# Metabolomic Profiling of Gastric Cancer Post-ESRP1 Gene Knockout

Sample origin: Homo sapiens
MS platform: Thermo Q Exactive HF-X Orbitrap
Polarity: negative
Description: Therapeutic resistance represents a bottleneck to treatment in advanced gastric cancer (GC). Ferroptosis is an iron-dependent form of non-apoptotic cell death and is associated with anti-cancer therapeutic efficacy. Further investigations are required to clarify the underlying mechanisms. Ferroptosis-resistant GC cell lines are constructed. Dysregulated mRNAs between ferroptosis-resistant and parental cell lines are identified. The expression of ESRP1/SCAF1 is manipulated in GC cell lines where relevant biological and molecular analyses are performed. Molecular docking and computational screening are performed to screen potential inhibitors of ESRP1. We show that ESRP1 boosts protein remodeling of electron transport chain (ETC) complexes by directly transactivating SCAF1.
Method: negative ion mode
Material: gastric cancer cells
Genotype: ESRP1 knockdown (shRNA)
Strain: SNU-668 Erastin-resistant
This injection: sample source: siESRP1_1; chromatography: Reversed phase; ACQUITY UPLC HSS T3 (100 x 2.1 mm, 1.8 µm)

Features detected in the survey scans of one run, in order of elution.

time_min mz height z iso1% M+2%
0.01 134.8639 3.4e6 - - -
0.01 288.8062 2.8e6 - - -
0.01 196.8938 2.2e6 - - -
0.01 144.9424 1.5e6 - - -
0.01 199.8863 1.4e6 - - -
0.01 136.8622 1.3e6 - - -
0.01 87.9242 1.2e6 - - -
0.01 104.9270 9.8e5 - - -
0.01 320.7947 7.3e5 - - -
0.02 300.8316 3.4e6 - - -
0.02 334.8632 3.2e6 - - -
0.02 338.8586 2.9e6 - - -
0.02 207.9181 2.5e6 - - -
0.02 231.9313 2.2e6 - - -
0.02 335.8614 1.4e6 - - -
0.02 450.8385 1.3e6 - - -
0.02 240.9106 9.0e5 - - -
0.02 194.9237 8.5e5 - - -
0.02 325.8327 8.4e5 - - -
0.02 119.9141 6.3e5 - - -
0.02 181.8989 4.5e5 - - -
0.02 145.9408 4.2e5 - - -
0.02 315.8038 4.1e5 - - -
0.02 442.8072 4.6e5 - - -
0.02 304.7768 4.4e5 - - -
0.03 308.7692 2.8e6 - - -
0.03 214.8795 1.4e6 - - -
0.03 216.8765 4.9e5 - - -
0.03 307.7727 3.4e5 - - -
0.03 91.0190 6.1e5 - - -
0.03 296.7434 5.8e5 - - -
0.03 90.9873 5.0e5 - - -
0.03 221.9024 4.7e5 - - -
0.03 158.8459 1.7e6 - - -
0.04 284.8510 6.1e5 1 21 71
0.04 102.9557 1.0e6 - - -
0.04 219.8450 3.8e5 - - -
0.05 159.8592 1.1e6 - - -
0.05 161.8489 4.8e5 - - -
0.05 127.8693 3.9e5 - - -
0.05 265.8508 3.5e5 - - -
0.05 208.8364 3.0e5 - - -
0.06 157.8621 1.8e6 - - -
0.06 177.8440 1.0e6 - - -
0.06 125.8721 5.7e5 - - -
0.06 200.8048 5.2e5 - - -
0.06 181.8380 3.4e5 - - -
0.07 118.9258 1.4e6 - - -
0.07 203.8438 7.9e5 - - -
0.07 221.8513 6.8e5 - - -
0.07 185.8742 3.2e5 - - -
0.07 179.8411 9.5e5 - - -
0.07 211.8304 4.5e5 - - -
0.07 193.8149 2.0e6 - - -
0.07 120.9538 6.5e5 - - -
0.07 163.8460 5.5e5 - - -
0.08 290.8535 4.3e5 - - -
0.08 164.8388 2.8e5 - - -
0.08 280.8247 3.2e5 - - -
0.09 118.9258 1.7e6 - - -
0.09 220.8796 9.2e5 - - -
0.09 223.8483 6.4e5 1 13 -
0.09 176.8835 3.4e5 - - -
0.09 113.9251 3.0e5 - - -
0.09 154.8976 2.9e5 - - -
0.09 163.8965 3.5e6 - - -
0.09 130.0863 1.3e6 - - -
0.09 155.8646 1.3e6 - - -
0.09 217.8535 4.8e5 - - -
0.09 297.7329 3.5e5 - - -
0.09 295.7360 3.4e5 - - -
0.10 134.8937 2.4e6 - - -
0.10 136.8907 7.5e5 - - -
0.10 119.9065 5.7e5 - - -
0.10 194.9052 4.2e5 - - -
0.10 199.8987 4.0e5 - - -
0.10 261.8507 3.5e5 - - -
0.10 162.8415 3.4e5 - - -
0.10 135.8938 3.0e5 - - -
0.10 256.8460 2.9e5 - - -
0.10 165.8936 1.3e6 - - -
0.10 230.9085 1.2e6 - - -
0.10 132.9224 8.2e5 - - -
0.10 222.8768 4.8e5 - - -
0.10 174.9255 2.9e5 - - -
0.10 173.9254 2.3e6 - - -
0.10 153.8677 2.1e6 - - -
0.10 216.8532 2.0e6 - - -
0.10 235.9257 1.2e6 - - -
0.10 197.9018 1.1e6 - - -
0.10 130.9826 1.1e6 - - -
0.10 174.8864 7.5e5 - - -
0.10 439.6834 5.6e5 - - -
0.10 441.6803 5.0e5 - - -
0.10 443.6775 3.4e5 - - -
0.10 208.8246 3.1e5 - - -
0.11 99.9247 2.0e6 - - -
0.11 144.9225 1.6e6 - - -
0.11 210.8507 4.4e5 - - -
0.11 184.9153 3.9e5 - - -
0.11 174.8739 3.5e5 - - -
0.11 113.9252 3.2e5 - - -
0.11 241.7930 3.1e5 - - -
0.11 114.9330 3.1e6 - - -
0.11 100.9325 1.1e6 - - -
0.11 212.8478 3.2e5 1 23 -
0.11 277.7698 2.8e5 - - -
0.12 207.9306 2.1e6 - - -
0.12 225.8969 8.5e5 - - -
0.12 100.9249 2.9e5 - - -
0.12 80.9738 1.5e6 - - -
0.12 164.8968 4.2e5 - - -
0.12 130.0863 1.2e6 - - -
0.16 96.9685 1.1e6 - - -
0.20 80.9738 1.3e6 - - -
0.20 118.9258 6.7e5 - - -
0.21 96.9685 1.1e6 - - -
0.21 102.9557 1.5e6 - - -
0.21 130.9826 1.0e6 - - -
0.21 80.9738 1.3e6 - - -
0.23 197.8575 2.9e5 - - -
0.24 90.9871 6.7e5 - - -
0.24 166.9235 3.6e5 - - -
0.24 116.9049 2.9e5 - - -
0.25 87.0077 4.8e5 - - -
0.26 112.9846 3.7e6 - - -
0.26 92.9269 1.3e6 - - -
0.26 164.9265 9.8e5 - - -
0.26 130.9826 8.5e5 - - -
0.26 128.8911 6.0e5 - - -
0.26 119.9459 3.1e5 - - -
0.27 96.9685 1.1e6 - - -
0.28 94.9240 9.2e5 - - -
0.28 118.9259 5.1e5 - - -
0.28 579.0261 3.0e5 - - -
0.29 92.9269 1.4e6 - - -
0.29 154.8976 4.3e5 - - -
0.30 102.9557 1.3e6 - - -
0.30 155.9102 2.9e5 - - -
0.30 80.9738 1.5e6 - - -
0.31 130.0864 1.2e6 - - -
0.32 156.8946 3.3e5 - - -
0.32 80.9738 1.3e6 - - -
0.35 102.9557 1.3e6 - - -
0.35 174.9553 1.9e6 1 6 -
0.36 80.9738 1.4e6 - - -
0.38 87.0077 4.3e5 - - -
0.38 288.9364 3.1e5 - - -
0.38 130.8882 7.9e5 - - -
0.38 132.8854 3.1e5 - - -
0.39 80.9738 1.2e6 - - -
0.39 142.9144 8.6e5 1 12 10
0.39 244.8695 5.2e5 1 18 45
0.39 110.9250 8.6e5 1 14 75
0.39 152.9435 7.6e5 - - -
0.39 128.8912 6.8e5 - - -
0.39 259.8161 5.2e5 - - -
0.39 242.8722 4.2e5 1 28 -
0.39 265.8772 4.1e5 - - -
0.39 164.9341 4.1e5 - - -
0.39 368.8783 4.1e5 1 29 -
0.39 366.8813 4.0e5 - - -
0.39 104.9588 3.6e5 - - -
0.39 197.8592 3.6e5 - - -
0.39 304.9085 3.5e5 - - -
0.39 92.9588 3.3e5 - - -
0.39 195.8605 2.8e5 - - -
0.40 252.9011 3.2e6 1 27 90
0.40 153.8677 1.8e6 - - -
0.40 120.9538 1.7e6 1 13 44
0.40 149.9496 1.7e6 1 10 34
0.40 255.8220 1.6e6 - - -
0.40 386.9389 1.6e6 1 41 41
0.40 257.8190 1.5e6 - - -
0.40 376.9099 1.1e6 1 37 63
0.40 155.8646 1.0e6 - - -
0.40 256.8956 8.9e5 1 15 -
0.40 279.9202 7.9e5 1 24 57
0.40 230.9085 7.3e5 - - -
0.40 165.9391 6.6e5 1 16 40
0.40 275.9059 5.5e5 - - -
0.40 224.9060 4.0e5 1 27 82
0.40 203.0042 2.8e5 - - -
0.40 217.8651 2.8e6 - - -
0.40 175.9680 1.1e6 1 14 16
0.40 244.9638 9.6e5 1 23 50
0.40 122.8931 8.1e5 - - -
0.40 234.9348 6.8e5 1 28 84
0.40 330.9173 5.7e5 1 34 78
0.40 266.9246 5.4e5 - - -
0.40 206.9078 2.9e5 - - -
0.40 208.9050 2.8e5 - - -
0.40 216.9367 3.0e6 1 11 51
0.40 340.9460 1.5e6 1 31 24
0.40 92.9269 1.5e6 - - -
0.40 114.9877 9.7e5 1 16 16
0.40 373.0584 5.9e5 - - -
0.40 100.9326 5.9e5 - - -
0.40 134.8641 4.4e5 - - -
0.40 274.8959 4.2e5 - - -
